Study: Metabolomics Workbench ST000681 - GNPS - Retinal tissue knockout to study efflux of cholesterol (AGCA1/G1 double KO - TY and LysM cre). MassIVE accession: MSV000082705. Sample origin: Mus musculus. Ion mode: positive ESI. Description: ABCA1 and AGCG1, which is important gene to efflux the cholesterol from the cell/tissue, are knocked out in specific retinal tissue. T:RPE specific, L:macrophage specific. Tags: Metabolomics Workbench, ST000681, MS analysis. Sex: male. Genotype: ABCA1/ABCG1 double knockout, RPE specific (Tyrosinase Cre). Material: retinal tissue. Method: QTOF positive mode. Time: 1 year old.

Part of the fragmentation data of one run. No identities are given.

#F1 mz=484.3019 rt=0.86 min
{"ms2": {"88.113": 22, "394.084": 4, "407.150": 34, "427.163": 4, "427.231": 20, "450.144": 5, "456.169": 81, "456.275": 34, "467.183": 100, "467.326": 4, "484.306": 31}}

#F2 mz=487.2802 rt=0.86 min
{"ms2": {"59.063": 26, "119.088": 8, "407.147": 20, "407.185": 17, "427.230": 22, "456.170": 76, "456.244": 7, "456.274": 17, "456.300": 8, "467.182": 100, "467.240": 8, "467.321": 10, "484.307": 53, "487.281": 60}}

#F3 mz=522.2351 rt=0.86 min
{"ms2": {"260.992": 4, "337.025": 8, "393.087": 35, "427.233": 4, "449.148": 100, "456.170": 14, "467.180": 18, "484.304": 9, "487.281": 13, "505.219": 3, "522.236": 16}}

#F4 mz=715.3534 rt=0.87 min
{"ms2": {"260.993": 4, "301.142": 6, "337.024": 11, "393.086": 37, "437.193": 100, "449.149": 92, "456.174": 8, "467.184": 9, "484.308": 4, "487.284": 7, "522.239": 12, "715.346": 12}}

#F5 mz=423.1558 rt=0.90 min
{"ms2": {"133.065": 22, "171.117": 1, "235.132": 2, "251.128": 37, "339.193": 1, "349.100": 1, "350.100": 4, "367.191": 2, "385.201": 12, "402.226": 3, "402.283": 1, "406.163": 5, "423.157": 100}}

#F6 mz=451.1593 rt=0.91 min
{"ms2": {"331.131": 8, "377.088": 3, "387.190": 3, "395.102": 12, "418.217": 3, "423.155": 12, "433.156": 3, "434.179": 5, "435.158": 100, "451.159": 60}}

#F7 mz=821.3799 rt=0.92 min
{"ms2": {"331.131": 11, "377.091": 5, "395.100": 15, "407.182": 94, "423.157": 17, "433.156": 6, "434.179": 6, "435.156": 47, "437.194": 100, "451.161": 78, "453.168": 58, "479.240": 11, "543.166": 5, "821.383": 46}}

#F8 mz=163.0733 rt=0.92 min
{"ms2": {"51.029": 12, "53.041": 42, "67.059": 4, "77.040": 9, "95.053": 7, "105.034": 86, "121.025": 6, "163.073": 100}}

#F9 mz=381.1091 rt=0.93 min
{"ms2": {"163.074": 23, "343.153": 12, "365.136": 95, "381.109": 100}}

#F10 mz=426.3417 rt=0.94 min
{"ms2": {"133.064": 88, "251.125": 44, "283.175": 9, "343.155": 8, "365.137": 69, "368.274": 4, "381.108": 100, "381.206": 4, "385.213": 9, "385.286": 5, "385.343": 6, "409.296": 6, "409.319": 14, "426.339": 24}}

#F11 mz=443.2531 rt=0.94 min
{"ms2": {"59.062": 100, "119.085": 15, "133.063": 14, "147.116": 9, "251.128": 35, "283.174": 13, "365.134": 53, "381.111": 94, "385.201": 8, "409.316": 23, "426.162": 18, "426.196": 7, "426.337": 42, "443.254": 75}}

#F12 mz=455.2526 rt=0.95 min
{"ms2": {"59.063": 47, "251.126": 2, "260.997": 3, "337.027": 12, "365.133": 6, "381.108": 14, "393.086": 21, "409.315": 4, "426.336": 3, "443.113": 5, "443.256": 15, "449.152": 22, "449.281": 5, "455.252": 100}}
